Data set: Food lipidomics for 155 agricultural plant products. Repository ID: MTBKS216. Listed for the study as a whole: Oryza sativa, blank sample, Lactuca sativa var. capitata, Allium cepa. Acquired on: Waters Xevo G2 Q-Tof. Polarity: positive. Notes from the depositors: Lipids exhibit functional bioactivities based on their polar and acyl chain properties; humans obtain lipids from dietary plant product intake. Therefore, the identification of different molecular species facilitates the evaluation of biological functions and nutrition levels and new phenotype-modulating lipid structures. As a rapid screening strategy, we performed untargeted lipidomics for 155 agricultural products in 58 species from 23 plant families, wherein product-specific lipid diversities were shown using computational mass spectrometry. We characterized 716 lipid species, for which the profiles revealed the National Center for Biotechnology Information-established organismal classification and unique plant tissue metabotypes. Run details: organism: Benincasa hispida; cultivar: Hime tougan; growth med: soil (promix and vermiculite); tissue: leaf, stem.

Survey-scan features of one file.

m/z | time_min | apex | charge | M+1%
374.132 | 0.47 | 4.5e2 | - | -
185.106 | 0.47 | 6.4e2 | - | -
149.025 | 0.48 | 3.7e2 | - | -
171.150 | 0.48 | 8.3e2 | - | -
213.105 | 0.49 | 1.2e3 | 1 | 23
228.195 | 0.49 | 4.8e2 | - | -
366.097 | 0.49 | 4.5e2 | - | -
196.998 | 0.49 | 3.8e2 | - | -
374.149 | 0.49 | 3.6e2 | - | -
181.121 | 0.50 | 5.0e2 | - | -
185.111 | 0.50 | 4.5e2 | - | -
144.983 | 0.50 | 5.3e2 | - | -
402.172 | 0.50 | 3.3e2 | - | -
537.203 | 0.51 | 7.0e2 | - | -
284.178 | 0.51 | 4.5e2 | - | -
362.083 | 0.52 | 9.4e2 | - | -
188.961 | 0.52 | 6.5e2 | - | -
535.209 | 0.52 | 7.9e2 | - | -
216.161 | 0.52 | 3.5e2 | - | -
323.048 | 0.52 | 3.3e2 | - | -
177.054 | 0.52 | 3.2e2 | - | -
213.101 | 0.53 | 7.7e2 | - | -
163.037 | 0.53 | 6.6e2 | - | -
169.125 | 0.54 | 6.7e2 | - | -
182.049 | 0.54 | 5.1e2 | - | -
321.053 | 0.54 | 4.4e2 | - | -
283.177 | 0.55 | 7.6e2 | - | -
197.001 | 0.55 | 6.3e2 | - | -
249.205 | 0.56 | 1.6e3 | 1 | 21
187.133 | 0.56 | 4.1e2 | - | -
318.107 | 0.56 | 4.1e2 | - | -
200.068 | 0.57 | 5.1e2 | - | -
362.075 | 0.58 | 6.3e2 | - | -
173.153 | 0.58 | 4.4e2 | - | -
362.085 | 0.59 | 1.0e3 | - | -
170.128 | 0.59 | 8.0e2 | - | -
351.235 | 0.59 | 3.9e2 | - | -
184.099 | 0.61 | 1.5e3 | - | -
183.147 | 0.61 | 3.2e2 | - | -
249.205 | 0.64 | 9.4e2 | - | -
149.929 | 0.70 | 7.4e2 | - | -
188.959 | 0.70 | 7.1e2 | - | -
181.052 | 0.71 | 1.1e3 | - | -
213.147 | 0.71 | 4.5e2 | - | -
114.092 | 0.71 | 3.8e2 | - | -
226.197 | 0.72 | 8.2e2 | - | -
167.994 | 0.72 | 5.2e2 | - | -
227.204 | 0.72 | 3.6e2 | - | -
146.980 | 0.72 | 3.5e2 | - | -
275.193 | 0.72 | 5.6e2 | - | -
155.977 | 0.73 | 5.6e2 | - | -
181.126 | 0.74 | 4.2e2 | - | -
128.109 | 0.75 | 6.8e2 | - | -
181.120 | 0.75 | 4.0e2 | - | -
271.209 | 0.75 | 4.0e2 | - | -
203.033 | 0.76 | 1.1e3 | - | -
271.096 | 0.77 | 4.6e2 | - | -
203.121 | 0.79 | 6.6e2 | - | -
182.987 | 0.79 | 3.4e2 | - | -
181.049 | 0.81 | 6.6e2 | - | -
229.065 | 0.81 | 5.0e2 | - | -
271.102 | 0.81 | 3.6e2 | - | -
284.183 | 0.81 | 3.3e2 | - | -
202.122 | 0.83 | 1.5e3 | - | -
149.932 | 0.83 | 8.7e2 | - | -
155.974 | 0.83 | 3.8e2 | - | -
147.931 | 0.84 | 9.6e2 | - | -
288.292 | 0.84 | 8.4e2 | - | -
283.181 | 0.84 | 5.7e2 | - | -
190.957 | 0.84 | 5.6e2 | - | -
170.122 | 0.85 | 5.7e2 | - | -
111.092 | 0.85 | 3.2e2 | - | -
171.147 | 0.86 | 8.6e2 | - | -
199.171 | 0.87 | 6.0e2 | - | -
144.984 | 0.88 | 5.1e2 | - | -
257.170 | 0.88 | 4.0e2 | - | -
181.123 | 0.91 | 5.7e2 | - | -
275.200 | 0.92 | 7.0e2 | - | -
153.130 | 0.92 | 4.1e2 | - | -
135.117 | 0.92 | 3.6e2 | - | -
288.282 | 0.92 | 3.3e2 | - | -
269.207 | 0.93 | 6.6e2 | - | -
182.993 | 0.93 | 4.1e2 | - | -
149.028 | 0.94 | 3.4e2 | - | -
227.166 | 0.95 | 1.1e3 | - | -
220.170 | 0.95 | 6.4e2 | - | -
436.284 | 0.96 | 5.4e2 | - | -
391.283 | 0.96 | 3.3e2 | - | -
197.003 | 0.97 | 4.7e2 | - | -
181.050 | 0.97 | 7.7e2 | - | -
436.312 | 0.97 | 3.2e2 | - | -
169.135 | 0.98 | 4.9e2 | - | -
144.984 | 0.98 | 4.5e2 | - | -
170.133 | 0.99 | 5.2e2 | - | -
167.112 | 0.99 | 3.1e2 | - | -
185.154 | 0.99 | 3.1e2 | - | -
170.130 | 1.00 | 8.4e2 | 1 | 16
190.958 | 1.00 | 7.2e2 | - | -
294.207 | 1.00 | 4.5e2 | - | -
142.126 | 1.00 | 3.9e2 | - | -
146.981 | 1.00 | 3.6e2 | - | -
317.195 | 1.01 | 1.0e3 | - | -
188.958 | 1.01 | 8.0e2 | - | -
436.298 | 1.01 | 7.9e2 | - | -
128.108 | 1.01 | 5.4e2 | - | -
221.124 | 1.01 | 5.4e2 | - | -
170.130 | 1.07 | 6.9e2 | - | -
235.174 | 1.07 | 4.0e2 | - | -
199.167 | 1.07 | 3.3e2 | - | -
144.982 | 1.07 | 4.0e2 | - | -
235.170 | 1.07 | 3.6e2 | - | -
408.296 | 1.07 | 5.7e2 | - | -
217.159 | 1.07 | 3.8e2 | - | -
114.092 | 1.07 | 3.2e2 | - | -
227.203 | 1.08 | 4.3e2 | - | -
170.136 | 1.08 | 7.5e2 | - | -
297.199 | 1.09 | 7.4e2 | - | -
181.053 | 1.09 | 5.0e2 | - | -
288.255 | 1.09 | 8.8e2 | - | -
267.180 | 1.09 | 3.1e2 | - | -
139.122 | 1.10 | 3.6e2 | - | -
170.127 | 1.10 | 4.6e2 | - | -
347.241 | 1.10 | 7.2e2 | - | -
365.090 | 1.10 | 5.1e2 | - | -
391.286 | 1.11 | 3.9e2 | - | -
171.155 | 1.13 | 5.1e2 | - | -
144.986 | 1.13 | 5.1e2 | - | -
182.990 | 1.13 | 4.1e2 | - | -
364.269 | 1.13 | 4.6e2 | - | -
118.083 | 1.13 | 3.5e2 | - | -
190.962 | 1.13 | 6.3e2 | - | -
219.175 | 1.13 | 3.6e2 | - | -
169.132 | 1.14 | 3.4e2 | - | -
171.151 | 1.14 | 9.2e2 | - | -
155.980 | 1.15 | 4.8e2 | - | -
197.003 | 1.16 | 4.7e2 | - | -
149.026 | 1.16 | 4.6e2 | - | -
365.081 | 1.16 | 4.0e2 | - | -
277.213 | 1.17 | 7.9e2 | - | -
373.257 | 1.17 | 4.3e2 | - | -
169.136 | 1.17 | 3.8e2 | - | -
288.251 | 1.18 | 6.9e2 | - | -
391.286 | 1.18 | 3.4e2 | - | -
275.205 | 1.18 | 5.7e2 | - | -
293.209 | 1.19 | 7.9e2 | - | -
297.193 | 1.20 | 1.5e3 | - | -
170.131 | 1.20 | 6.6e2 | - | -
347.254 | 1.20 | 5.2e2 | - | -
199.172 | 1.20 | 4.8e2 | - | -
149.933 | 1.21 | 1.1e3 | - | -
365.086 | 1.21 | 3.8e2 | - | -
298.200 | 1.21 | 3.4e2 | - | -
111.093 | 1.21 | 3.4e2 | - | -
190.958 | 1.21 | 7.3e2 | - | -
209.156 | 1.22 | 5.4e2 | - | -
315.194 | 1.22 | 3.2e2 | - | -
129.104 | 1.22 | 4.7e2 | - | -
111.091 | 1.22 | 3.8e2 | - | -
293.212 | 1.23 | 1.0e3 | - | -
316.321 | 1.23 | 4.3e2 | - | -
200.205 | 1.24 | 4.9e2 | - | -
128.109 | 1.24 | 4.1e2 | - | -
353.250 | 1.24 | 7.3e2 | - | -
294.222 | 1.24 | 4.2e2 | - | -
677.376 | 1.25 | 6.4e2 | - | -
269.199 | 1.25 | 4.8e2 | - | -
167.104 | 1.25 | 3.4e2 | - | -
275.201 | 1.26 | 1.6e3 | 1 | 19
331.097 | 1.26 | 1.1e3 | - | -
515.321 | 1.26 | 6.3e2 | - | -
207.052 | 1.27 | 8.0e2 | - | -
340.161 | 1.27 | 7.1e2 | - | -
171.152 | 1.27 | 6.8e2 | - | -
200.198 | 1.27 | 4.6e2 | - | -
659.363 | 1.27 | 3.9e2 | 1 | 56
311.116 | 1.28 | 1.2e3 | - | -
497.308 | 1.28 | 1.0e3 | - | -
354.171 | 1.28 | 5.6e2 | - | -
213.182 | 1.28 | 3.7e2 | - | -
114.094 | 1.28 | 3.6e2 | - | -
688.486 | 1.28 | 3.4e2 | - | -
700.357 | 1.29 | 1.0e3 | - | -
129.105 | 1.29 | 4.1e2 | - | -
353.271 | 1.30 | 1.4e3 | - | -
181.049 | 1.30 | 6.9e2 | - | -
114.091 | 1.30 | 3.6e2 | - | -
601.424 | 1.30 | 3.1e2 | - | -
205.083 | 1.30 | 6.9e2 | - | -
368.195 | 1.30 | 5.2e2 | - | -
695.399 | 1.31 | 1.7e3 | - | -
267.176 | 1.31 | 6.4e2 | - | -
207.054 | 1.31 | 6.2e2 | - | -
150.026 | 1.31 | 5.0e2 | - | -
300.992 | 1.32 | 1.0e3 | - | -
519.329 | 1.33 | 1.7e3 | - | -
199.173 | 1.33 | 5.6e2 | - | -
700.347 | 1.33 | 5.2e2 | - | -
205.087 | 1.34 | 1.3e3 | - | -
497.301 | 1.34 | 3.4e2 | - | -
366.088 | 1.34 | 3.2e2 | - | -
281.168 | 1.34 | 9.7e2 | 1 | 22
227.163 | 1.34 | 5.6e2 | - | -
191.069 | 1.35 | 4.8e2 | - | -
169.136 | 1.35 | 4.8e2 | - | -
167.036 | 1.35 | 3.5e2 | - | -
170.129 | 1.35 | 7.2e2 | - | -
197.003 | 1.35 | 3.4e2 | - | -
150.029 | 1.36 | 5.0e2 | - | -
213.186 | 1.36 | 4.9e2 | - | -
383.250 | 1.36 | 3.4e2 | - | -
199.168 | 1.36 | 5.2e2 | - | -
619.430 | 1.36 | 4.3e2 | - | -
227.198 | 1.36 | 4.1e2 | - | -
169.130 | 1.37 | 5.8e2 | - | -
618.421 | 1.37 | 5.0e2 | - | -
695.394 | 1.37 | 4.0e2 | - | -
518.304 | 1.38 | 1.3e3 | - | -
129.104 | 1.38 | 3.6e2 | - | -
602.435 | 1.38 | 3.4e2 | - | -
171.148 | 1.39 | 8.8e2 | - | -
114.094 | 1.39 | 3.8e2 | - | -
353.266 | 1.39 | 3.5e2 | - | -
118.086 | 1.39 | 3.4e2 | - | -
144.981 | 1.39 | 3.3e2 | - | -
190.958 | 1.40 | 8.8e2 | - | -
188.957 | 1.40 | 5.5e2 | - | -
128.109 | 1.40 | 3.4e2 | - | -
316.324 | 1.41 | 4.7e2 | - | -
391.292 | 1.41 | 3.2e2 | - | -
199.172 | 1.43 | 6.7e2 | - | -
619.419 | 1.43 | 3.4e2 | - | -
519.332 | 1.44 | 6.6e2 | - | -
155.976 | 1.44 | 3.5e2 | - | -
602.416 | 1.44 | 3.2e2 | - | -
149.933 | 1.45 | 9.0e2 | - | -
111.093 | 1.45 | 3.4e2 | - | -
241.219 | 1.46 | 3.4e2 | - | -
170.130 | 1.46 | 7.7e2 | - | -
147.933 | 1.47 | 9.8e2 | - | -
293.202 | 1.47 | 3.5e2 | - | -
149.023 | 1.48 | 7.0e2 | - | -
618.418 | 1.48 | 5.9e2 | - | -
188.959 | 1.49 | 9.8e2 | - | -
253.210 | 1.49 | 4.3e2 | - | -
465.261 | 1.49 | 3.2e2 | - | -
575.396 | 1.51 | 1.2e3 | - | -
279.230 | 1.51 | 7.3e2 | - | -
311.256 | 1.51 | 5.7e2 | - | -
606.378 | 1.51 | 4.3e2 | - | -
177.164 | 1.51 | 3.8e2 | - | -
199.174 | 1.51 | 3.8e2 | - | -
589.391 | 1.51 | 3.3e2 | - | -
1047.665 | 1.53 | 1.3e3 | - | -
409.274 | 1.53 | 9.7e2 | 1 | 44
569.239 | 1.53 | 7.7e2 | - | -
646.410 | 1.53 | 7.5e2 | - | -
1119.544 | 1.53 | 4.4e2 | - | -
602.391 | 1.55 | 1.2e3 | 1 | 46
263.232 | 1.55 | 5.0e2 | - | -
588.370 | 1.55 | 4.8e2 | - | -
163.147 | 1.55 | 4.4e2 | - | -
295.228 | 1.55 | 3.8e2 | - | -
559.357 | 1.55 | 3.2e2 | - | -
554.293 | 1.55 | 3.1e2 | - | -
1037.065 | 1.59 | 1.4e3 | 1 | 30
648.445 | 1.59 | 5.4e2 | - | -
1036.818 | 1.59 | 4.4e2 | - | -
592.377 | 1.59 | 4.0e2 | - | -
129.101 | 1.59 | 3.8e2 | - | -
592.354 | 1.60 | 4.0e2 | - | -
1037.322 | 1.61 | 1.1e3 | - | -
1037.831 | 1.61 | 6.1e2 | - | -
1037.552 | 1.61 | 4.9e2 | 2 | 84
601.424 | 1.62 | 1.5e3 | - | -
301.216 | 1.62 | 1.0e3 | - | -
603.384 | 1.62 | 3.6e2 | - | -
603.421 | 1.62 | 3.2e2 | - | -
560.384 | 1.63 | 7.6e2 | - | -
111.089 | 1.63 | 4.8e2 | - | -
190.959 | 1.64 | 6.4e2 | - | -
600.421 | 1.64 | 5.1e2 | - | -
197.002 | 1.64 | 5.0e2 | - | -
181.088 | 1.64 | 3.6e2 | - | -
342.312 | 1.64 | 3.6e2 | - | -
313.270 | 1.64 | 5.0e2 | - | -
199.170 | 1.64 | 4.2e2 | - | -
227.200 | 1.64 | 3.4e2 | - | -
619.436 | 1.64 | 5.1e2 | - | -
479.284 | 1.65 | 4.2e2 | - | -
560.356 | 1.65 | 3.6e2 | - | -
301.220 | 1.65 | 9.6e2 | - | -
171.150 | 1.66 | 1.0e3 | - | -
522.344 | 1.66 | 7.0e2 | - | -
213.190 | 1.66 | 3.6e2 | - | -
329.272 | 1.66 | 4.6e2 | - | -
144.985 | 1.66 | 3.5e2 | - | -
190.953 | 1.67 | 7.2e2 | - | -
583.414 | 1.67 | 4.8e2 | - | -
291.230 | 1.67 | 3.6e2 | - | -
329.154 | 1.67 | 5.6e2 | - | -
190.965 | 1.67 | 5.0e2 | - | -
337.261 | 1.67 | 3.7e2 | - | -
295.217 | 1.68 | 4.1e2 | - | -
227.199 | 1.68 | 3.7e2 | - | -
155.113 | 1.68 | 3.3e2 | - | -
403.233 | 1.68 | 9.7e2 | - | -
114.091 | 1.69 | 3.5e2 | - | -
343.297 | 1.69 | 3.2e2 | - | -
170.131 | 1.69 | 8.1e2 | - | -
329.159 | 1.69 | 3.5e2 | - | -
279.159 | 1.70 | 3.5e2 | - | -
147.936 | 1.70 | 7.3e2 | - | -
207.159 | 1.70 | 3.9e2 | - | -
344.313 | 1.70 | 3.5e2 | - | -
342.302 | 1.71 | 1.5e3 | - | -
149.022 | 1.71 | 4.4e2 | - | -
139.045 | 1.71 | 4.2e2 | - | -
128.106 | 1.71 | 3.6e2 | - | -
618.418 | 1.71 | 1.0e3 | - | -
169.134 | 1.71 | 4.9e2 | - | -
318.297 | 1.71 | 3.4e2 | - | -
369.124 | 1.72 | 4.0e2 | - | -
199.170 | 1.72 | 8.6e2 | - | -
619.418 | 1.72 | 8.4e2 | - | -
602.430 | 1.73 | 1.0e3 | - | -
111.092 | 1.73 | 4.7e2 | - | -
181.052 | 1.73 | 4.2e2 | - | -
151.096 | 1.73 | 3.5e2 | - | -
522.344 | 1.73 | 3.9e2 | - | -
342.292 | 1.73 | 3.5e2 | - | -
149.928 | 1.74 | 6.7e2 | - | -
478.288 | 1.74 | 5.9e2 | 1 | 46
619.448 | 1.74 | 3.6e2 | - | -
227.201 | 1.74 | 4.4e2 | - | -
633.408 | 1.74 | 4.4e2 | - | -
409.273 | 1.74 | 1.6e3 | 1 | 25
600.405 | 1.74 | 4.0e2 | - | -
617.415 | 1.75 | 3.8e2 | - | -
181.123 | 1.75 | 3.7e2 | - | -
478.300 | 1.76 | 5.3e2 | - | -
620.434 | 1.76 | 5.0e2 | - | -
1034.075 | 1.76 | 7.5e2 | - | -
615.401 | 1.76 | 7.1e2 | - | -
303.310 | 1.76 | 6.9e2 | - | -
538.355 | 1.76 | 6.5e2 | - | -
326.371 | 1.76 | 3.1e2 | - | -
1033.816 | 1.77 | 1.5e3 | - | -
1032.814 | 1.77 | 1.2e3 | 1 | 100
241.207 | 1.77 | 3.6e2 | - | -
538.348 | 1.77 | 3.1e2 | - | -
149.021 | 1.77 | 5.6e2 | - | -
190.961 | 1.77 | 5.2e2 | - | -
143.107 | 1.77 | 3.6e2 | - | -
618.426 | 1.77 | 1.5e3 | - | -
226.154 | 1.77 | 6.3e2 | - | -
169.133 | 1.78 | 4.4e2 | - | -
688.493 | 1.78 | 4.0e2 | - | -
226.163 | 1.79 | 4.6e2 | - | -
556.443 | 1.79 | 4.1e2 | - | -
365.091 | 1.79 | 3.5e2 | - | -
188.959 | 1.79 | 9.8e2 | - | -
273.151 | 1.80 | 1.5e3 | - | -
171.148 | 1.80 | 7.8e2 | - | -
512.415 | 1.80 | 5.9e2 | - | -
155.973 | 1.80 | 4.0e2 | - | -
125.107 | 1.80 | 3.6e2 | - | -
174.129 | 1.81 | 1.5e3 | - | -
619.429 | 1.81 | 8.4e2 | - | -
499.330 | 1.81 | 7.3e2 | - | -
602.425 | 1.81 | 1.5e3 | - | -
548.377 | 1.81 | 9.2e2 | - | -
367.260 | 1.81 | 5.5e2 | - | -
337.277 | 1.81 | 4.1e2 | - | -
604.402 | 1.81 | 4.0e2 | - | -
349.246 | 1.81 | 3.3e2 | - | -
1088.884 | 1.81 | 3.2e2 | - | -
539.321 | 1.82 | 1.1e3 | 1 | 21
574.360 | 1.82 | 6.2e2 | - | -
520.350 | 1.82 | 5.9e2 | - | -
149.927 | 1.82 | 5.0e2 | - | -
506.342 | 1.82 | 4.6e2 | - | -
356.294 | 1.82 | 4.5e2 | - | -
584.380 | 1.82 | 3.5e2 | - | -
518.339 | 1.83 | 1.8e3 | - | -
499.322 | 1.83 | 9.3e2 | - | -
620.410 | 1.83 | 6.7e2 | - | -
517.344 | 1.83 | 5.2e2 | - | -
1088.200 | 1.83 | 4.0e2 | - | -
632.401 | 1.83 | 3.7e2 | - | -
597.392 | 1.83 | 3.2e2 | - | -
618.444 | 1.84 | 7.2e2 | - | -
468.387 | 1.84 | 6.2e2 | - | -
263.235 | 1.84 | 4.9e2 | - | -
547.343 | 1.86 | 7.7e2 | 1 | 43
190.957 | 1.86 | 7.7e2 | - | -
547.373 | 1.86 | 7.4e2 | - | -
616.402 | 1.86 | 5.2e2 | - | -
585.419 | 1.86 | 3.8e2 | - | -
238.158 | 1.86 | 3.4e2 | - | -
149.932 | 1.87 | 9.3e2 | - | -
